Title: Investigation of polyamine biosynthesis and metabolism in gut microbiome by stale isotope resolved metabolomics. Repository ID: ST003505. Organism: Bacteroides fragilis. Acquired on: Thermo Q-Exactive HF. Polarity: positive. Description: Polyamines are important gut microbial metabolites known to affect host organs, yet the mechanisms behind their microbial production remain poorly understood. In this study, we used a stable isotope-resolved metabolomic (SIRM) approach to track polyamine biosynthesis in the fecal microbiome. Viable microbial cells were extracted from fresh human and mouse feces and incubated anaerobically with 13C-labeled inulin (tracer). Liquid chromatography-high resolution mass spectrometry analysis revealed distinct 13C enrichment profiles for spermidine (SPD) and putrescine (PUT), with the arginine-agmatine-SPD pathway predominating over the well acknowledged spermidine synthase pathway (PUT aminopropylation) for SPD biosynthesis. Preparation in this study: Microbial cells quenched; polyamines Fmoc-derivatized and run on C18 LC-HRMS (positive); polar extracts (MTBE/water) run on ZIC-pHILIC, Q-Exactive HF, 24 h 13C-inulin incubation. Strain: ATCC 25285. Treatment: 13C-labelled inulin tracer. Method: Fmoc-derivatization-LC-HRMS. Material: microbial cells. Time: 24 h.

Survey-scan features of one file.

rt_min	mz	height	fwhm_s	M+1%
1.03	706.9996	4.2e6	3	15
1.03	176.0659	3.3e6	6	-
1.03	774.9879	1.6e6	3	-
1.03	313.0747	1.1e6	6	-
1.03	844.0083	1.1e6	5	-
1.03	159.9870	9.3e5	10	-
1.03	415.0465	9.0e5	5	-
1.03	639.0121	6.4e6	7	21
1.03	230.1752	2.1e6	11	-
1.03	124.0395	2.0e6	4	-
1.03	334.0137	7.8e5	5	-
1.04	150.0584	3.3e6	13	-
1.04	221.0899	2.9e6	9	-
1.04	255.1645	1.6e6	10	-
1.05	275.0251	3.9e6	7	-
1.05	450.0837	1.4e6	6	-
1.05	133.0319	1.2e6	11	-
1.05	207.0742	9.2e5	8	-
1.06	283.1053	2.3e6	6	-
1.06	160.9956	1.6e6	10	-
1.06	331.7067	1.1e6	4	-
1.06	298.0263	9.2e5	16	-
1.07	296.1518	3.3e6	10	34
1.07	523.0793	1.9e6	8	-
1.07	427.2656	1.4e6	11	-
1.07	243.1830	9.9e5	11	-
1.07	137.1074	9.6e5	12	-
1.07	289.6906	7.8e5	4	-
1.08	845.0428	8.0e6	7	32
1.08	300.1990	6.5e6	10	-
1.08	234.0850	5.3e6	12	11
1.08	776.0213	4.5e6	7	27
1.08	371.0938	3.8e6	8	-
1.08	484.0682	3.6e6	8	28
1.08	497.2362	3.5e6	9	23
1.08	365.1574	2.8e6	8	-
1.08	311.0226	2.0e6	8	-
1.08	379.1484	2.0e6	12	-
1.08	347.0591	2.0e6	8	-
1.08	362.1909	1.8e6	11	40
1.08	230.1582	1.8e6	10	-
1.08	161.0185	1.5e6	11	-
1.08	586.9990	1.4e6	5	-
1.08	424.1069	1.4e6	8	-
1.08	547.1006	1.4e6	6	-
1.08	913.0302	1.3e6	6	-
1.08	288.1489	1.3e6	11	-
1.08	452.2256	1.2e6	11	-
1.08	561.1162	1.2e6	7	-
1.08	363.2376	1.1e6	15	-
1.08	191.1543	1.0e6	8	-
1.08	722.0493	9.9e5	7	-
1.08	448.0316	9.4e5	8	-
1.08	436.1094	9.0e5	8	-
1.08	353.1975	8.8e5	5	-
1.08	214.0510	8.5e5	11	-
1.08	312.0315	8.5e5	6	-
1.08	154.0475	8.0e5	13	-
1.08	248.1008	7.8e5	12	-
1.09	357.2146	7.9e6	11	11
1.09	137.0459	7.1e6	8	-
1.09	335.1586	5.5e6	11	-
1.09	113.0349	4.8e6	26	-
1.09	421.1093	4.7e6	7	22
1.09	412.0341	4.6e6	8	16
1.09	387.1250	4.4e6	8	13
1.09	340.1780	4.2e6	8	-
1.09	453.2100	3.7e6	11	26
1.09	435.1253	2.6e6	8	-
1.09	657.3669	2.6e6	8	43
1.09	541.2624	2.5e6	9	28
1.09	401.1412	2.4e6	7	-
1.09	124.0395	2.4e6	8	-
1.09	614.3443	2.2e6	8	-
1.09	356.1370	2.0e6	15	23
1.09	410.0911	1.6e6	8	-
1.09	449.9899	1.4e6	8	-
1.09	389.5883	1.3e6	9	-
1.09	300.8498	1.2e6	10	-
1.09	252.1537	1.1e6	11	-
1.09	435.0363	9.9e5	6	-
1.09	384.2043	9.9e5	11	-
1.09	895.0940	9.8e5	6	-
1.09	228.2324	9.7e5	11	-
1.09	416.2856	9.6e5	7	-
1.09	271.1960	9.4e5	11	-
1.09	175.0228	8.8e5	11	-
1.09	660.0877	8.2e5	8	-
1.09	296.6841	7.9e5	7	-
1.09	159.8820	7.8e5	6	-
1.10	350.1868	8.6e6	10	18
1.10	295.1956	3.6e6	7	27
1.10	285.1211	3.6e6	8	-
1.10	409.1835	3.1e6	11	25
1.10	209.1260	2.9e6	10	-
1.10	215.1392	2.8e6	17	-
1.10	236.1007	2.7e6	11	-
1.10	160.0059	2.6e6	11	-
1.10	290.5909	2.5e6	9	-
1.10	621.0769	2.4e6	6	29
1.10	210.9802	2.3e6	24	-
1.10	328.2030	2.3e6	8	-
1.10	160.0043	2.1e6	10	-
1.10	312.9810	2.1e6	10	-
1.10	145.0496	2.0e6	18	-
1.10	325.1910	1.7e6	9	-
1.10	265.0975	1.6e6	11	-
1.10	391.7456	1.6e6	9	-
1.10	195.1122	1.6e6	6	-
1.10	164.1071	1.5e6	11	-
1.10	585.2886	1.5e6	8	-
1.10	380.8857	1.3e6	9	-
1.10	252.0067	1.3e6	19	-
1.10	187.1442	1.2e6	12	-
1.10	240.1344	1.1e6	9	-
1.10	386.0700	1.1e6	8	-
1.10	404.0863	1.0e6	10	-
1.10	308.6959	1.0e6	12	-
1.10	307.1741	1.0e6	12	-
1.10	684.1085	9.7e5	7	-
1.10	166.0781	9.6e5	12	-
1.10	279.1705	9.4e5	11	-
1.10	213.1235	9.4e5	13	-
1.10	580.9803	9.3e5	8	-
1.10	287.0980	9.0e5	13	-
1.10	228.0827	8.8e5	6	-
1.10	160.1390	8.4e5	7	-
1.10	557.1234	8.1e5	7	-
1.10	173.0786	7.8e5	12	-
1.10	202.1439	7.8e5	12	-
1.11	116.0345	6.2e6	6	-
1.11	332.8716	6.0e6	10	53
1.11	318.1650	5.2e6	11	34
1.11	217.1048	4.2e6	12	-
1.11	360.1921	2.9e6	11	24
1.11	415.2540	2.7e6	15	-
1.11	314.1963	2.2e6	11	-
1.11	290.7915	2.1e6	11	-
1.11	272.1858	2.0e6	11	-
1.11	273.1322	2.0e6	11	-
1.11	373.1098	2.0e6	7	-
1.11	386.1300	1.9e6	8	-
1.11	758.0855	1.9e6	7	40
1.11	285.1345	1.8e6	8	-
1.11	557.9909	1.8e6	6	-
1.11	342.8751	1.8e6	11	64
1.11	420.1143	1.6e6	8	-
1.11	248.2222	1.5e6	11	-
1.11	309.1819	1.5e6	10	36
1.11	257.1802	1.5e6	11	-
1.11	251.1373	1.4e6	9	-
1.11	125.0712	1.4e6	14	-
1.11	292.6938	1.4e6	7	-
1.11	284.1857	1.3e6	7	-
1.11	245.1862	1.3e6	11	-
1.11	571.3205	1.2e6	8	-
1.11	328.4537	1.1e6	11	-
1.11	429.2356	1.1e6	9	-
1.11	183.1129	1.0e6	16	-
1.11	281.1857	9.7e5	9	-
1.11	377.1785	9.7e5	11	-
1.11	304.8653	9.6e5	8	-
1.11	386.0935	9.4e5	7	-
1.11	342.2390	9.3e5	8	-
1.11	426.2024	8.9e5	13	-
1.11	306.9625	8.2e5	9	-
1.12	251.1504	8.2e6	12	-
1.12	284.1007	7.3e6	11	20
1.12	270.1926	7.2e6	11	-
1.12	264.1320	5.0e6	11	11
1.12	313.5983	3.4e6	3	-
1.12	279.1341	3.1e6	11	-
1.12	249.0847	2.9e6	12	-
1.12	300.7006	2.6e6	8	26
1.12	231.1705	2.4e6	8	-
1.12	131.0493	2.0e6	10	-
1.12	116.0709	2.0e6	12	-
1.12	358.0987	2.0e6	8	-
1.12	278.1858	1.9e6	11	43
1.12	477.2710	1.9e6	8	-
1.12	313.7984	1.9e6	8	-
1.12	388.1093	1.7e6	8	-
1.12	362.9868	1.6e6	7	-
1.12	263.6844	1.3e6	9	-
1.12	427.9991	1.3e6	12	-
1.12	302.1503	1.3e6	11	-
1.12	144.0809	1.3e6	11	-
1.12	256.1769	1.2e6	11	-
1.12	304.1927	1.2e6	6	57
1.12	364.1864	1.1e6	11	-
1.12	183.0918	1.1e6	11	-
1.12	168.0632	1.0e6	11	-
1.12	249.0612	1.0e6	11	-
1.12	262.0977	1.0e6	9	-
1.12	151.1231	9.9e5	10	-
1.12	273.0824	9.8e5	11	-
1.12	441.7881	9.2e5	8	-
1.12	299.6942	9.1e5	4	-
1.12	179.1544	9.0e5	11	-
1.12	460.2542	7.9e5	12	-
1.13	613.3408	6.7e6	9	-
1.13	250.1163	6.4e6	12	15
1.13	298.1163	6.1e6	10	19
1.13	294.8612	5.5e6	10	-
1.13	86.0606	4.9e6	7	-
1.13	227.0791	4.5e6	10	-
1.13	251.1003	4.4e6	11	-
1.13	320.9511	4.1e6	11	-
1.13	402.1249	3.1e6	7	22
1.13	304.1769	2.9e6	10	-
1.13	299.1004	2.6e6	11	-
1.13	267.0775	2.5e6	12	-
1.13	118.0654	2.2e6	11	-
1.13	321.1312	2.2e6	11	-
1.13	395.2148	2.1e6	11	-
1.13	328.2231	2.1e6	9	-
1.13	290.9910	2.0e6	11	-
1.13	252.1661	1.7e6	6	-
1.13	280.1857	1.7e6	7	-
1.13	149.0599	1.6e6	10	-
1.13	389.2544	1.3e6	11	-
1.13	427.5990	1.3e6	9	-
1.13	565.0082	1.3e6	10	-
1.13	107.0496	1.2e6	15	-
1.13	701.3928	1.2e6	7	-
1.13	152.0682	1.1e6	8	-
1.13	182.0815	1.1e6	12	-
1.13	218.2116	1.1e6	9	-
1.13	495.1076	1.1e6	9	-
1.13	465.2312	1.0e6	11	-
1.13	585.0408	9.9e5	9	-
1.13	153.1023	9.4e5	14	-
1.13	303.1989	9.2e5	10	-
1.13	159.0918	9.1e5	11	-
1.13	187.1079	8.3e5	19	-
1.13	370.2340	8.2e5	8	-
1.13	443.9715	8.1e5	8	-
1.14	320.7003	4.5e6	12	57
1.14	292.4431	4.1e6	6	-
1.14	311.1755	4.1e6	12	24
1.14	570.3180	4.0e6	11	-
1.14	357.7163	3.8e6	11	-
1.14	344.2070	2.9e6	10	-
1.14	139.0867	2.9e6	12	-
1.14	313.3972	2.7e6	9	-
1.14	439.2413	2.5e6	10	-
1.14	283.1753	2.0e6	16	-
1.14	231.1129	2.0e6	12	-
1.14	197.0894	1.9e6	9	-
1.14	388.2542	1.6e6	17	-
1.14	376.2232	1.5e6	10	-
1.14	378.2023	1.2e6	10	-
1.14	545.0111	1.2e6	17	-
1.14	421.2049	1.1e6	8	-
1.14	211.1329	1.1e6	12	-
1.14	322.1371	1.0e6	10	-
1.14	266.1822	1.0e6	10	-
1.14	301.1161	9.4e5	9	-
1.14	666.0458	8.9e5	15	-
1.14	347.2265	8.8e5	4	-
1.14	281.4366	8.4e5	12	-
1.14	319.3995	8.2e5	6	-
1.14	421.2411	7.8e5	11	-
1.14	416.2575	7.8e5	7	-
1.14	392.0282	2.9e6	14	-
1.14	460.0156	2.4e6	20	-
1.14	212.1031	2.2e6	12	-
1.14	146.0601	2.2e6	11	-
1.14	130.1592	1.8e6	36	-
1.14	356.7105	1.4e6	10	-
1.14	372.2200	1.3e6	8	-
1.14	340.6799	1.2e6	12	-
1.14	91.0548	1.1e6	17	-
1.14	289.6906	1.1e6	5	-
1.14	356.9617	1.1e6	11	-
1.14	231.0742	9.4e5	10	-
1.14	385.2448	9.3e5	10	-
1.14	331.7066	9.2e5	4	-
1.14	315.0952	8.8e5	11	-
1.14	257.0454	8.0e5	12	-
1.15	292.1922	4.2e6	10	-
1.15	256.1156	1.8e6	8	-
1.15	391.4946	1.5e6	8	-
1.15	170.1006	1.5e6	17	-
1.15	239.1490	1.2e6	12	-
1.15	579.0892	1.0e6	12	-
1.15	225.1234	9.7e5	15	-
1.15	520.3329	8.4e5	17	-
1.15	442.0802	7.7e5	3	-
1.16	371.2277	2.9e6	17	-
1.16	530.2976	1.3e6	10	-
1.16	308.5288	9.8e5	4	-
1.16	242.1501	9.1e5	14	-
1.16	299.1908	8.6e5	11	-
1.16	256.8506	8.6e5	9	-
1.17	459.2800	2.2e6	17	23
1.18	171.1129	8.3e6	18	10
1.18	143.0816	3.0e6	18	-
1.18	262.1189	2.9e6	16	-
1.18	327.2014	2.8e6	17	-
1.18	235.1079	1.4e6	17	-
1.18	323.0068	1.4e6	13	-
1.18	130.0653	1.1e6	16	-
1.18	114.0917	1.1e6	17	-
1.18	245.0920	9.3e5	15	-
1.18	200.1112	8.5e5	14	-
1.18	432.0209	8.3e5	13	-
1.19	211.1079	3.2e6	18	-
1.19	228.1345	1.8e6	15	-
1.19	198.1319	1.7e6	16	-
1.19	432.2805	1.3e6	18	-
1.20	185.1286	6.2e6	16	-
1.20	243.1341	3.4e6	17	-
1.20	99.0445	1.9e6	28	-
1.20	127.0504	1.5e6	25	-
1.20	276.1345	1.3e6	15	-
1.21	199.1078	6.6e6	18	-
1.21	153.0408	5.0e6	20	-
1.21	227.1391	4.9e6	18	-
1.21	201.1235	3.8e6	18	-
1.21	185.0922	3.8e6	23	10
1.21	219.1130	2.3e6	17	-
1.21	156.0850	2.3e6	17	-
1.21	157.0973	2.2e6	18	-
1.21	236.0344	1.3e6	11	-
1.21	167.0815	1.3e6	15	-
1.21	476.3067	1.3e6	17	-
1.21	220.0569	1.2e6	18	-
1.21	227.1028	1.0e6	17	-
1.21	409.0935	1.0e6	15	-
1.21	212.1476	8.1e5	16	-
1.22	261.1235	8.0e6	17	18
1.22	213.0184	2.4e6	18	-
1.22	229.1009	2.2e6	14	-
1.22	181.0974	1.6e6	15	-
1.22	503.3063	1.3e6	13	-
1.23	296.0459	7.7e6	13	12
1.23	195.1133	2.0e6	14	-
1.23	87.0447	1.5e6	27	-
1.23	277.1184	1.3e6	15	-
1.23	344.2278	1.1e6	19	-
1.24	211.1442	6.7e6	16	-
1.24	103.0547	4.8e6	6	-
1.24	229.1185	3.3e6	17	-
1.24	245.1286	2.7e6	16	17
1.25	127.0392	8.6e5	23	-
1.25	102.0918	8.1e5	10	-
1.26	274.0503	8.4e5	17	-
1.27	129.0661	2.0e6	26	-
1.27	130.0501	1.6e6	17	-
1.27	101.0795	1.6e6	20	-
1.27	153.9813	9.1e5	16	-
1.28	195.0079	2.5e6	19	-
1.28	171.9919	1.4e6	21	-
1.30	218.9744	1.7e6	20	-
1.31	220.9713	8.9e5	22	-
1.32	121.0844	3.0e6	3	-
1.33	86.0970	7.1e6	6	-
1.33	197.0409	1.2e6	23	-
1.34	230.0605	7.7e5	20	-
1.34	185.9980	9.4e5	24	-
1.36	102.0135	4.5e6	11	-
1.37	204.0085	5.8e6	25	8
1.40	98.5125	1.6e6	15	-
1.41	102.0135	5.7e6	3	-
1.41	86.0606	2.0e6	5	-
1.42	182.0683	1.7e6	137	-
1.46	130.0081	7.6e6	5	-
1.47	116.0346	7.2e6	13	5
1.47	102.0135	6.4e6	3	-
1.48	98.5125	1.4e6	5	-
1.49	121.0651	1.8e6	59	-
1.49	86.0606	1.6e6	6	-
1.52	97.0081	1.6e6	9	-
1.56	140.0683	1.0e6	23	-
1.57	90.5264	5.0e6	5	-
1.57	99.5316	4.5e6	5	-
1.57	82.5377	1.6e6	19	-
1.58	102.0135	7.4e6	6	-
1.62	88.0237	7.8e5	5	-
1.64	100.0398	8.8e5	106	-
1.66	102.0135	7.6e6	2	-
1.66	99.5317	2.2e6	3	-
1.69	99.0446	1.2e6	10	9
1.71	118.0866	1.5e6	3	-
1.72	97.0081	2.0e6	15	-
1.74	90.5264	3.8e6	5	-
1.74	205.0290	1.5e6	17	9
1.75	148.0186	3.7e6	22	-
1.75	82.5377	1.5e6	4	-
1.77	79.0185	1.1e6	41	-
1.80	106.9924	1.8e6	25	-
1.81	88.0237	8.0e5	4	-
1.82	84.9603	2.7e6	29	-
1.82	98.5125	1.4e6	29	-
1.85	130.1593	1.6e6	18	-
1.89	84.9603	2.6e6	9	-
1.91	97.0081	1.9e6	8	-
1.99	84.9603	2.8e6	8	-
2.00	102.0135	8.6e6	3	-
